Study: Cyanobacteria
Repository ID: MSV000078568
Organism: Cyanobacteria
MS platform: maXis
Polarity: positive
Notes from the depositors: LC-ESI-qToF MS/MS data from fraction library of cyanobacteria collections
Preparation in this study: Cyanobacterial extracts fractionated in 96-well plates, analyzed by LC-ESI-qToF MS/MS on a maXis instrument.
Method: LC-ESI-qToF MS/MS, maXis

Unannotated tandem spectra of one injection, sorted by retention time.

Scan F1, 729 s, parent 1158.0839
peak_mz: [135.0055,175.0371,226.9513,256.9515,294.9439,304.9724,339.0468,362.9256,430.9102,494.5661,495.5707,617.8945,685.4318,692.8474,719.8735,735.8623,855.8304,1019.8012,1079.7675,1096.3821,1126.7965,1156.3137]
abundance: [0.050,0.042,0.126,0.043,0.094,0.048,0.043,0.055,0.172,1.000,0.196,0.049,0.063,0.042,0.053,0.060,0.053,0.043,0.043,0.053,0.047,0.045]

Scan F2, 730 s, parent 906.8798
peak_mz: [158.9623,226.9508,245.0994,247.1141,294.9364,336.2097,362.9275,363.9193,367.0757,430.9081,498.9073,499.9130,532.9149,566.8911,605.8601,634.8774,702.8665,703.8660,770.8523,838.8185,903.5623,904.5751]
abundance: [0.183,1.000,0.153,0.085,0.093,0.082,0.499,0.101,0.091,0.201,0.136,0.105,0.082,0.257,0.090,0.238,0.246,0.101,0.156,0.107,0.279,0.124]

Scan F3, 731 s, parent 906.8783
peak_mz: [158.9646,226.9526,227.9550,295.0939,362.9272,430.9107,494.5624,498.8941,566.8971,634.8694,661.3096,686.1600,702.8614,770.8522,771.4743,771.8477,772.9980,838.8435,839.5980,887.5572,903.5562,904.5629]
abundance: [0.285,1.000,0.098,0.093,0.326,0.180,0.124,0.210,0.144,0.338,0.079,0.088,0.201,0.158,0.105,0.116,0.084,0.116,0.084,0.100,0.180,0.228]

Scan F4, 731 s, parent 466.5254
peak_mz: [123.1036,158.9678,199.0918,215.0980,226.9518,227.9516,240.2705,242.2478,254.2885,257.2615,265.9623,301.1794,319.2036,329.9882,339.1721,385.2032,401.2162,421.3375,430.9220,463.2815,463.7790,464.3095]
abundance: [0.194,0.248,0.211,0.165,0.430,0.186,0.169,0.252,0.161,0.161,0.942,0.169,0.186,0.161,0.182,0.157,0.157,0.165,0.169,0.963,1.000,0.538]

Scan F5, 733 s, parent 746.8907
peak_mz: [209.1188,226.9506,271.1799,295.9766,301.1794,430.9162,469.3176,512.5233,540.8766,541.9205,546.3771,617.0952,709.3655,709.4062,719.8570,743.4730,744.0490,744.1793,744.4141,744.5213,744.7426,744.8280]
abundance: [0.363,0.734,0.372,0.434,0.389,0.620,0.389,0.372,0.398,0.416,0.434,0.495,0.540,0.681,0.372,0.495,0.460,0.566,0.381,0.442,0.416,1.000]

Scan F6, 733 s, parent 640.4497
peak_mz: [117.0891,150.1395,159.9712,217.1049,226.9549,247.1080,265.9634,268.3069,273.1070,313.3110,326.3111,333.9434,336.9255,357.1579,401.9380,438.9774,553.3348,569.3160,576.4869,587.0662,612.9297,637.3853]
abundance: [0.602,0.469,0.541,0.490,0.520,0.612,1.000,0.520,0.582,0.530,0.541,0.520,0.633,0.459,0.561,0.530,0.490,0.908,0.500,0.500,0.479,0.898]

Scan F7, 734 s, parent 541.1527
peak_mz: [147.0704,155.0806,223.8387,226.9479,232.9845,265.9643,266.9652,268.9694,269.9651,281.0501,283.0548,405.0114,417.0323,458.9740,492.5437,505.1007,507.3061,521.1519,538.3538,538.5847,539.3273,539.5894]
abundance: [0.415,0.406,0.423,0.585,0.455,0.447,0.463,0.463,0.423,0.553,0.431,0.480,0.406,0.415,0.553,0.585,0.398,0.398,0.521,0.935,1.000,0.447]

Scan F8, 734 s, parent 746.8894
peak_mz: [158.9659,165.0908,172.1113,226.9511,254.8951,265.9626,270.9842,276.1969,317.9280,325.9297,333.2711,371.1626,390.4031,450.9151,476.4966,523.5974,566.8746,709.3704,743.4157,744.7360,744.8131,744.8570]
abundance: [0.377,0.236,0.216,1.000,0.231,0.206,0.397,0.211,0.221,0.216,0.206,0.221,0.211,0.226,0.226,0.266,0.211,0.467,0.382,0.704,0.287,0.276]

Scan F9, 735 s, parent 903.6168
peak_mz: [158.9623,173.0812,226.9505,245.1968,283.2631,294.9428,349.2398,362.9274,430.9126,498.9000,521.2684,566.8966,567.8985,634.1374,634.8750,702.8635,770.8455,838.8375,839.4400,900.5709,901.5634,901.7247]
abundance: [0.143,0.067,1.000,0.063,0.103,0.064,0.101,0.220,0.105,0.223,0.061,0.088,0.061,0.061,0.196,0.256,0.200,0.163,0.068,0.061,0.065,0.077]

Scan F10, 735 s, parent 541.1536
peak_mz: [150.0440,197.9784,221.0958,226.9549,242.9859,254.2847,265.9680,281.0479,336.9267,337.1476,469.3294,492.5475,495.5266,502.5155,507.8165,537.6155,538.5422,538.5905,539.2705,539.3071,539.5533,539.6025]
abundance: [0.396,0.425,0.425,0.492,0.403,0.522,0.396,0.388,0.582,0.545,0.425,1.000,0.560,0.448,0.396,0.463,0.567,0.597,0.679,0.829,0.508,0.530]

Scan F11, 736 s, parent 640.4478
peak_mz: [122.1095,129.9889,153.0968,186.9931,215.0829,226.9493,229.9535,232.9843,243.9460,265.9579,282.3123,283.2624,363.9286,430.9069,485.2896,504.9498,508.7940,521.5860,569.3073,569.3400,569.3542,636.8559]
abundance: [0.582,0.637,0.572,0.494,0.539,1.000,0.527,0.759,0.494,0.802,0.494,1.000,0.539,0.494,0.693,0.627,0.572,0.560,0.714,0.494,0.549,0.693]

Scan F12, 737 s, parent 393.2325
peak_mz: [144.1383,158.9611,187.0069,189.0864,217.0840,226.9520,260.1323,327.1919,336.1911,347.0860,374.1783,390.2188,391.1657,391.2046,391.2448]
abundance: [0.312,0.732,0.312,0.312,0.384,1.000,0.491,0.330,0.393,0.491,0.446,0.312,0.545,0.420,0.330]

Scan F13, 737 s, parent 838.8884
peak_mz: [158.9601,173.0786,174.0854,216.9212,221.1226,226.9512,227.9500,270.9731,325.0679,362.9245,430.9094,431.9179,495.5706,498.9009,504.9412,566.8908,634.8716,692.8215,702.8649,703.8830,771.4860,835.5437]
abundance: [0.126,0.050,0.055,0.050,0.052,1.000,0.096,0.049,0.050,0.173,0.314,0.058,0.125,0.211,0.053,0.280,0.119,0.052,0.152,0.053,0.115,0.051]

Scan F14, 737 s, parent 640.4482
peak_mz: [122.0678,122.0964,134.0223,158.9626,175.9520,200.9576,226.9489,255.2446,265.9600,273.1296,287.1447,304.9632,307.9826,391.1915,504.9253,505.9479,569.3157,581.3701,614.3782,622.6881,637.3436,638.5854]
abundance: [0.328,0.391,0.383,0.695,0.336,0.414,0.945,0.414,1.000,0.359,0.375,0.391,0.344,0.359,0.406,0.383,0.711,0.406,0.352,0.344,0.352,0.352]

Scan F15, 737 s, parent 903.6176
peak_mz: [158.9680,159.9698,226.9524,265.9841,294.9445,301.0200,346.1931,354.9156,362.9221,413.9512,430.9136,469.2910,494.3321,498.8983,566.8892,567.3721,575.2753,605.9427,606.2834,634.8724,702.8566,770.8440]
abundance: [0.223,0.076,1.000,0.070,0.132,0.090,0.174,0.081,0.384,0.099,0.112,0.069,0.070,0.156,0.180,0.075,0.072,0.081,0.094,0.283,0.183,0.267]

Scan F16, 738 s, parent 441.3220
peak_mz: [226.9529,246.0860,249.0701,265.9569,283.2700,316.1565,367.2130,371.2319,373.2208,375.2419,399.2333,399.3964,429.9342,437.7730,438.0687,438.2376,438.5103,439.1815,439.2352,439.2969,439.3381]
abundance: [0.282,0.455,0.400,0.446,0.427,0.437,0.336,0.427,0.373,0.373,0.336,0.327,0.464,0.455,0.400,1.000,0.373,0.464,0.909,0.400,0.327]

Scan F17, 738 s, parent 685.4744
peak_mz: [129.9892,136.1090,158.9615,182.9015,197.9745,226.9511,297.0937,362.9314,369.9562,371.1667,430.9141,469.9255,496.0288,537.9573,566.8887,680.8580,682.4177,682.6277,682.8639,683.3380,683.4350,683.6021]
abundance: [0.077,0.062,0.123,0.061,0.079,0.173,0.057,0.057,0.058,0.057,0.078,0.066,0.070,0.058,0.070,0.060,0.073,0.071,0.070,0.065,1.000,0.060]

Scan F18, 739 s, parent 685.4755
peak_mz: [150.1271,158.9602,171.0556,175.0347,200.9532,226.9500,228.9530,243.9418,255.1525,287.1516,325.0681,331.1783,334.2747,362.9266,430.9211,466.2353,493.2180,598.3300,629.2858,682.4578,683.4323,683.5118]
abundance: [0.050,0.085,0.054,0.060,0.058,0.083,0.050,0.053,0.058,0.051,0.064,0.057,0.065,0.076,0.080,0.063,0.053,0.051,0.059,0.054,1.000,0.053]

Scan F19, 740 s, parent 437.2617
peak_mz: [166.0870,184.8903,232.9113,234.1007,345.1942,349.1842,351.1057,352.9091,369.1793,371.1627,372.1700,375.2726,399.7701,434.2116,434.2708,434.3526,435.2071,435.2802]
abundance: [0.661,1.000,0.746,0.898,0.712,0.593,0.610,0.627,0.678,0.712,0.610,0.661,0.932,0.475,0.746,0.644,0.847,0.678]

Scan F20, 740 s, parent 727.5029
peak_mz: [158.9633,216.9287,226.9473,227.9604,277.1537,287.1516,297.0866,302.9811,362.9413,384.3596,393.1330,413.3646,430.9418,470.2142,522.5916,594.9030,622.8821,685.4335,686.4412,687.4462,724.6610,725.4799]
abundance: [0.138,0.086,0.209,0.079,0.082,0.084,0.079,0.082,0.141,0.079,0.081,0.088,0.088,0.100,0.097,0.082,0.095,1.000,0.172,0.188,0.107,0.116]

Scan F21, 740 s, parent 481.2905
peak_mz: [141.0515,158.9658,225.0790,226.2547,226.9549,256.2580,271.1960,281.0836,283.3402,284.2957,339.2084,389.8608,439.2939,440.2913,441.2986,442.2987,469.9208,478.5117,479.2669,479.3333,479.4378,479.5061]
abundance: [0.402,0.505,0.505,0.402,0.495,0.639,0.412,0.412,0.515,0.526,0.443,0.443,0.505,0.454,1.000,0.907,0.526,0.907,0.649,0.443,0.412,0.577]

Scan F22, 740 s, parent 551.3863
peak_mz: [200.9746,209.0582,213.0188,215.0861,226.2509,254.2876,282.3176,297.1689,310.3447,313.1769,320.0820,383.1666,435.9052,472.9022,481.2636,482.8165,510.7627,516.3232,544.8983,548.3599,548.5767,549.6068]
abundance: [0.311,0.311,0.348,0.474,0.348,0.829,0.311,0.326,0.311,0.348,0.311,0.355,0.385,0.355,1.000,0.341,0.363,0.319,0.363,0.319,0.422,0.851]

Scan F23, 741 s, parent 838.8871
peak_mz: [158.9635,226.9505,227.0057,228.9548,362.9264,430.9138,455.3162,465.2299,469.9252,498.9001,566.8849,567.8851,568.9001,605.9063,634.8759,635.8784,702.8603,703.8751,768.9516,770.8545,771.4852,772.4830]
abundance: [0.166,1.000,0.047,0.063,0.144,0.261,0.042,0.041,0.052,0.087,0.268,0.084,0.075,0.053,0.140,0.051,0.227,0.048,0.041,0.094,0.060,0.067]

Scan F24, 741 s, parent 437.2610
peak_mz: [129.9819,165.0165,167.1091,184.8890,232.9813,251.9423,263.1258,296.3287,302.9947,306.1517,308.2130,312.1631,315.1625,371.1585,374.2589,384.1992,406.2135,425.2714,434.2070,434.2854,435.2319,435.2798]
abundance: [0.754,0.772,1.000,0.754,0.842,0.632,0.649,0.649,0.666,0.719,0.649,0.684,0.719,0.614,0.632,0.684,0.614,0.912,0.649,1.000,0.789,0.895]

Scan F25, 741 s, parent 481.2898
peak_mz: [138.0586,187.0667,189.0808,209.0407,226.9532,232.1346,254.2820,256.2707,277.9093,294.9395,325.0678,331.1635,413.2590,414.2650,435.1945,441.2943,443.2900,478.5177,479.2473,479.3857,479.5222,479.7642]
abundance: [0.250,0.275,0.294,0.275,0.300,0.325,0.356,0.344,0.262,0.269,0.281,0.419,0.281,0.262,0.256,1.000,0.262,0.481,0.481,0.419,0.369,0.287]

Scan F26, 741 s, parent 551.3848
peak_mz: [122.0963,226.2447,226.9507,243.1722,268.8673,282.3136,284.2897,287.1480,303.8474,464.5099,465.2041,465.2427,480.2744,481.2637,482.2497,504.9370,530.8395,535.5819,548.2196,548.3295,549.3846,549.5933]
abundance: [0.505,0.269,0.461,0.308,0.242,0.379,0.286,0.417,0.308,0.357,0.280,0.253,0.253,1.000,0.528,0.242,0.236,0.253,0.242,0.242,0.357,0.330]

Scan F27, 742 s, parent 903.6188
peak_mz: [158.9639,207.1489,226.9516,227.2006,283.2643,294.9359,296.9971,362.9250,420.8833,425.7558,430.9114,498.9064,522.6052,566.8779,595.8849,629.1204,634.8747,702.8600,703.8592,770.8484,901.5448,901.5866]
abundance: [0.083,0.072,1.000,0.060,0.065,0.122,0.059,0.326,0.063,0.083,0.171,0.132,0.064,0.064,0.074,0.071,0.108,0.139,0.110,0.144,0.080,0.086]

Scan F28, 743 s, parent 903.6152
peak_mz: [129.9869,158.9632,226.9517,265.9648,289.1888,294.9441,324.8996,328.9188,362.9261,425.1325,430.9116,439.7989,498.8971,566.8823,634.8788,635.8629,702.8710,702.8803,770.8393,771.8665,838.8342,901.5302]
abundance: [0.092,0.171,1.000,0.130,0.086,0.121,0.086,0.092,0.247,0.097,0.299,0.090,0.126,0.230,0.221,0.088,0.114,0.402,0.209,0.121,0.193,0.102]

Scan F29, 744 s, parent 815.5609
peak_mz: [135.0034,150.1297,151.1238,159.0011,159.9989,171.0714,197.9870,226.9495,243.0393,256.9616,265.9586,287.1486,294.9379,311.9493,464.8875,515.0901,522.6058,608.8522,647.8984,723.8264,811.5734,811.6982]
abundance: [0.546,0.401,0.296,0.290,0.329,0.382,0.369,1.000,0.309,0.290,0.336,0.303,0.401,0.454,0.309,0.336,0.382,0.329,0.316,0.362,0.369,0.309]

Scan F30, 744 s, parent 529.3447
peak_mz: [53.0703,109.0698,156.9900,158.9653,184.8905,216.9348,226.9520,259.9209,292.2225,294.9435,315.2798,362.9295,453.3405,455.7929,462.1540,485.1681,521.3510,526.2988,526.3511,527.2698,527.3011,527.4048]
abundance: [0.101,0.099,0.092,0.160,0.094,0.092,1.000,0.121,0.110,0.124,0.092,0.151,0.121,0.103,0.097,0.094,0.117,0.220,0.121,0.101,0.128,0.133]

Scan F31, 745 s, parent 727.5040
peak_mz: [122.0968,158.9684,189.1354,200.9042,215.1417,216.9347,217.1106,226.9528,237.1495,265.9610,420.8852,447.9117,453.1750,454.2347,521.9052,592.8374,609.8098,685.4326,686.4385,687.4298,688.4624,725.0312]
abundance: [0.099,0.097,0.095,0.109,0.101,0.097,0.089,0.200,0.093,0.225,0.130,0.101,0.099,0.095,0.130,0.117,0.105,1.000,0.678,0.276,0.124,0.093]

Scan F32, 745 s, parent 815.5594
peak_mz: [107.0836,122.0987,151.1363,158.9669,198.2222,217.0842,224.9807,226.9506,228.9592,242.9250,265.9617,339.0034,362.9291,375.9555,439.7614,447.9160,522.5987,615.3510,648.9825,677.6423,685.4144,813.4826]
abundance: [0.423,0.275,0.310,0.662,0.324,0.289,0.303,1.000,0.359,0.296,0.338,0.296,0.944,0.296,0.296,0.366,0.683,0.366,0.310,0.345,0.289,0.366]

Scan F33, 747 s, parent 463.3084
peak_mz: [158.9644,171.0193,190.1033,215.0862,226.9518,227.9696,242.2921,244.1201,259.1097,283.1529,307.1454,325.0684,326.8756,362.9277,393.2103,394.2101,401.2758,420.3250,432.2858,460.8129,461.1665,461.3134]
abundance: [0.298,0.128,0.128,0.144,1.000,0.216,0.138,0.128,0.141,0.190,0.141,0.295,0.131,0.187,0.469,0.246,0.134,0.164,0.174,0.167,0.128,0.180]

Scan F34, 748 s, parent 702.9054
peak_mz: [158.9645,197.9702,226.9513,227.9591,252.8817,294.9370,362.9262,363.1704,363.9276,401.9290,430.9148,431.9222,498.8960,499.9107,529.3101,566.8884,569.3100,634.8661,635.3665,636.9074,700.3932,701.3925]
abundance: [0.423,0.082,1.000,0.140,0.065,0.124,0.398,0.092,0.128,0.102,0.823,0.137,0.197,0.096,0.076,0.215,0.092,0.079,0.065,0.072,0.090,0.194]

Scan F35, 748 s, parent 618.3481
peak_mz: [109.0905,226.9530,287.1082,315.0561,316.0608,317.0544,318.0580,333.0682,334.0703,335.0646,449.1467,521.2253,522.2279,523.2239,524.2283,562.2538,564.2555,577.2882,578.2905,579.2881,580.2911,615.5732]
abundance: [0.073,0.136,0.105,1.000,0.392,0.386,0.132,0.785,0.212,0.516,0.077,0.949,0.155,0.426,0.153,0.082,0.070,0.713,0.493,0.325,0.088,0.122]

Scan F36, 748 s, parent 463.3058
peak_mz: [134.9664,158.9639,188.9799,205.0152,226.9523,226.9821,258.8951,265.9682,325.0612,327.8766,331.2220,337.1373,363.9369,393.2098,394.2113,415.1961,417.3315,420.2352,460.3075,460.7858,461.3071,461.4738]
abundance: [0.281,0.713,0.446,0.317,1.000,0.273,0.417,0.302,0.403,0.309,0.345,0.302,0.281,0.784,0.338,0.266,0.273,0.295,0.266,0.331,0.331,0.288]

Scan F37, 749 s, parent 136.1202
peak_mz: [92.0475,105.0607,107.0719,108.0703,117.0589,120.0808,121.0887,121.1200,122.0890,134.0970]
abundance: [0.105,0.105,0.307,0.071,0.102,0.256,1.000,0.073,0.093,0.083]

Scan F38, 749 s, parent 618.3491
peak_mz: [158.9651,191.1474,226.9508,287.1113,299.0276,315.0564,316.0607,317.0551,318.0555,333.0682,334.0704,335.0660,336.0672,481.2506,521.2256,522.2307,523.2211,524.2267,577.2848,578.2920,579.2872,580.2867]
abundance: [0.072,0.065,0.122,0.078,0.094,0.711,0.178,0.342,0.057,1.000,0.067,0.344,0.086,0.056,0.727,0.229,0.386,0.080,0.749,0.439,0.373,0.141]

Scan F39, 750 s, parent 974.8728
peak_mz: [108.0806,158.9630,226.9515,294.9401,295.9320,352.9505,362.9265,430.9166,455.3086,465.1063,498.9008,558.0447,566.8864,634.8790,702.8640,703.0377,703.8552,770.8567,838.8408,854.8949,877.8682,906.8313]
abundance: [0.078,0.192,1.000,0.075,0.060,0.060,0.299,0.109,0.058,0.063,0.139,0.064,0.152,0.084,0.242,0.069,0.088,0.063,0.195,0.060,0.057,0.079]

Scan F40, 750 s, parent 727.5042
peak_mz: [123.0991,158.9646,184.8877,199.0946,226.9493,252.8837,311.2853,320.8640,385.1914,469.9213,474.8825,524.8444,560.1481,581.1934,592.8279,642.4239,657.3766,658.3721,685.4411,686.4457,688.4503,725.4450]
abundance: [0.149,0.175,0.145,0.152,0.433,0.165,0.149,0.291,0.149,0.221,0.145,0.291,0.145,0.158,0.162,0.162,0.162,0.175,1.000,0.657,0.225,0.149]

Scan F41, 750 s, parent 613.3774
peak_mz: [122.0944,158.9639,183.0980,200.0842,226.9540,243.9392,267.2648,271.0652,287.1047,299.0280,315.0583,333.0658,379.9278,447.9034,481.2789,491.3418,521.2251,531.3083,577.2902,611.3365,611.3938,611.5214]
abundance: [0.207,0.149,0.146,0.117,0.213,0.117,0.133,0.122,0.138,0.229,0.359,0.199,0.162,0.194,0.146,0.120,0.460,0.133,1.000,0.250,0.141,0.114]

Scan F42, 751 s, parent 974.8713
peak_mz: [150.1384,158.9732,226.9652,242.9385,299.0798,303.1860,357.1598,362.9475,368.9870,388.8667,430.9389,437.1949,498.9335,643.8794,660.8925,702.9076,703.9306,770.8926,805.4803,838.8870,889.8591,906.8763]
abundance: [0.059,0.137,1.000,0.065,0.063,0.070,0.061,0.300,0.066,0.066,0.318,0.072,0.059,0.076,0.067,0.211,0.066,0.265,0.079,0.168,0.072,0.097]

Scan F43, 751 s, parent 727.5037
peak_mz: [170.1039,183.0736,226.9641,252.8889,268.9748,285.1352,286.9763,298.9387,303.1618,307.1737,406.7876,420.9072,453.9007,571.8088,592.8467,657.4092,663.4377,685.4770,686.4802,687.4913,688.4641,727.4965]
abundance: [0.095,0.081,0.331,0.087,0.087,0.095,0.098,0.083,0.088,0.090,0.083,0.080,0.105,0.088,0.088,0.136,0.088,0.749,0.251,0.090,0.087,1.000]

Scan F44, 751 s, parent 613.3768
peak_mz: [122.1049,158.9727,226.9671,237.1450,315.0786,317.0532,318.0710,333.0869,333.2000,349.9564,457.1458,474.9837,486.9863,521.2549,562.2798,566.9176,577.3216,582.4176,610.4630,610.7125,611.3561,613.3754]
abundance: [0.198,0.182,0.204,0.065,0.085,0.064,0.091,0.221,0.080,0.065,0.077,0.080,0.065,0.284,0.071,0.064,0.248,0.067,0.117,0.120,0.095,1.000]
